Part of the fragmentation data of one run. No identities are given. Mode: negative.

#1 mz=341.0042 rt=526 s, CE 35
TRACE: [58.941, 63.892, 65.884, 76.892, 113.927, 146.966, 166.992, 252.990, 260.980, 277.008]
MINOR: [61.988, 119.946, 214.994, 232.984, 257.002, 280.986]
DOMINANT: [216.989, 236.995]

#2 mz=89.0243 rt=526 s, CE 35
MINOR: [56.556, 63.669, 72.622, 80.309]
DOMINANT: [89.024]

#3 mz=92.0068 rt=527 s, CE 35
DOMINANT: [54.909, 56.911, 68.266, 73.665, 76.978, 80.794, 81.716, 85.590, 89.401]

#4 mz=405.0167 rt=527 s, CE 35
TRACE: [214.994, 254.775, 270.804]
MINOR: [61.988, 119.999, 174.985, 206.249, 254.986, 256.984, 321.015, 324.991, 393.202]
MAJOR: [301.008]
DOMINANT: [240.989, 260.996, 281.002]

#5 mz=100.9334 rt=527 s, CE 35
DOMINANT: [53.843, 56.622, 58.172, 59.756, 59.908, 65.214, 66.530, 73.891]

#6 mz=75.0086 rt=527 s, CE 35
MAJOR: [51.115, 56.228, 59.934, 68.637]
DOMINANT: [75.008]

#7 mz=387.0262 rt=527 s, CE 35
MINOR: [85.025, 92.995, 94.917, 112.985, 136.894, 232.984, 236.995, 280.986]
MAJOR: [61.988, 202.992, 254.986, 282.982, 283.017, 302.987]
DOMINANT: [216.989, 222.999, 243.005, 263.011]

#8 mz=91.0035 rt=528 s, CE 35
DOMINANT: [52.107, 63.348, 67.250, 87.971]

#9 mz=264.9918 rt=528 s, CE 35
TRACE: [62.037, 70.089, 78.959, 90.962, 129.975, 219.845]
MINOR: [61.988, 96.960, 194.989]
MAJOR: [130.992]
DOMINANT: [68.995, 112.985]

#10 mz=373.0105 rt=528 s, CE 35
TRACE: [109.958, 146.961, 174.956, 180.095, 203.794, 216.989, 242.985, 244.985, 264.991, 272.980, 355.770]
MINOR: [61.988, 178.992, 198.999, 289.009]
MAJOR: [269.001]
DOMINANT: [228.989, 248.995]

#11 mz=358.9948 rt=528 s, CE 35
TRACE: [61.988, 68.995, 154.898, 164.927, 170.987, 223.095, 232.984, 278.986, 294.997, 295.720, 318.982]
MINOR: [92.996, 204.989, 274.992]
DOMINANT: [254.986]

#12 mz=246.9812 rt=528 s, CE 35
MINOR: [102.859, 123.981, 178.993, 237.905, 246.981]
MAJOR: [180.989]
DOMINANT: [130.992]

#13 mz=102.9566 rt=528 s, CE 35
DOMINANT: [50.072, 50.309, 52.749, 58.703, 59.013, 61.598, 61.607, 67.152, 73.631, 78.335, 87.974, 100.548]

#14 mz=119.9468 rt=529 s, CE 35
TRACE: [53.460, 56.398, 59.490, 62.493, 67.407, 67.900, 72.355]
MINOR: [71.484]
DOMINANT: [61.988]

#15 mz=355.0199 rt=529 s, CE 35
MINOR: [61.988, 63.040, 83.981, 92.995, 158.987, 224.996, 242.986, 248.978, 266.987, 268.986]
MAJOR: [154.992, 220.984, 251.011, 270.982]
DOMINANT: [190.992, 204.989, 210.999, 231.005]

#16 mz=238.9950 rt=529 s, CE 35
MINOR: [92.038, 92.995, 108.990, 119.050, 132.990, 149.986, 150.005, 170.987, 198.982, 225.894]
MAJOR: [154.992]
DOMINANT: [102.957]

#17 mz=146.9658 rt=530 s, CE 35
DOMINANT: [61.988]

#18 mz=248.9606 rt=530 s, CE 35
TRACE: [68.995, 79.000, 130.992, 140.135, 145.051, 168.989]
MINOR: [92.920, 136.909]
DOMINANT: [112.985]

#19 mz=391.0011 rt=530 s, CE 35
TRACE: [102.956, 116.995, 129.975, 185.864, 244.984, 264.990, 267.990, 284.998, 310.977, 330.981, 365.226, 369.796]
MINOR: [61.988, 119.947, 306.999]
MAJOR: [216.989, 286.992]
DOMINANT: [266.986]

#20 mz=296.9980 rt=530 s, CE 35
MINOR: [69.962, 92.995, 102.956, 116.995, 132.981, 142.992, 144.991, 180.984, 184.020, 187.057, 187.973, 211.167, 216.991, 242.027]
MAJOR: [92.928]
DOMINANT: [68.995, 112.985, 183.012]

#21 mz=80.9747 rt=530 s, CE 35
DOMINANT: [50.839, 51.719, 57.458, 57.648, 64.355, 67.466, 69.731]

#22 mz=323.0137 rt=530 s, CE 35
MINOR: [102.957, 123.895, 130.992, 194.987, 204.798, 204.989, 239.011, 254.988, 263.219, 280.895, 282.982]
MAJOR: [216.989]
DOMINANT: [61.988, 119.947, 178.992, 192.989, 198.998, 219.005]

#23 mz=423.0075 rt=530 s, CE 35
TRACE: [69.037, 90.860, 92.995, 116.995, 150.947, 236.285, 279.916, 362.989]
MINOR: [61.988, 228.990, 248.996, 256.985, 339.006]
MAJOR: [318.999]
DOMINANT: [278.986, 298.992]

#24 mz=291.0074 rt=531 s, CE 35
MINOR: [61.988, 112.883, 164.995, 176.228, 204.989, 227.011]
MAJOR: [116.995, 166.992, 207.005]
DOMINANT: [186.999]

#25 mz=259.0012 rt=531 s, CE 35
MINOR: [58.959, 62.039, 68.995, 78.048, 84.968, 104.939, 106.116, 142.992, 188.998, 191.946, 209.237, 245.882, 259.001]
MAJOR: [61.988, 154.992, 174.998]
DOMINANT: [102.949, 146.938]

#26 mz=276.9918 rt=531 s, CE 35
MINOR: [61.988, 203.214, 225.754]
DOMINANT: [192.989]

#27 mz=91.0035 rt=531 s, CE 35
DOMINANT: [51.619, 58.977, 59.754, 60.587, 60.833, 60.939, 69.741, 72.275, 84.442, 86.629]

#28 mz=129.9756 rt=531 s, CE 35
DOMINANT: [61.988]

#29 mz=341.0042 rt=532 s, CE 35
TRACE: [134.886, 204.077, 204.989, 238.000, 300.224]
MINOR: [119.947, 146.965, 166.992, 194.988, 212.997, 214.994, 232.984, 257.002, 260.979, 280.984]
MAJOR: [61.988]
DOMINANT: [216.989, 236.995]

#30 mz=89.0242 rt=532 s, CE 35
MINOR: [61.511, 62.334]
DOMINANT: [89.024]

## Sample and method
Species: Vibrio cholerae
Instrument: Thermo Fusion Orbitrap
Material: bacterial cells
Strain: N16961 background
Method: rp neg
Data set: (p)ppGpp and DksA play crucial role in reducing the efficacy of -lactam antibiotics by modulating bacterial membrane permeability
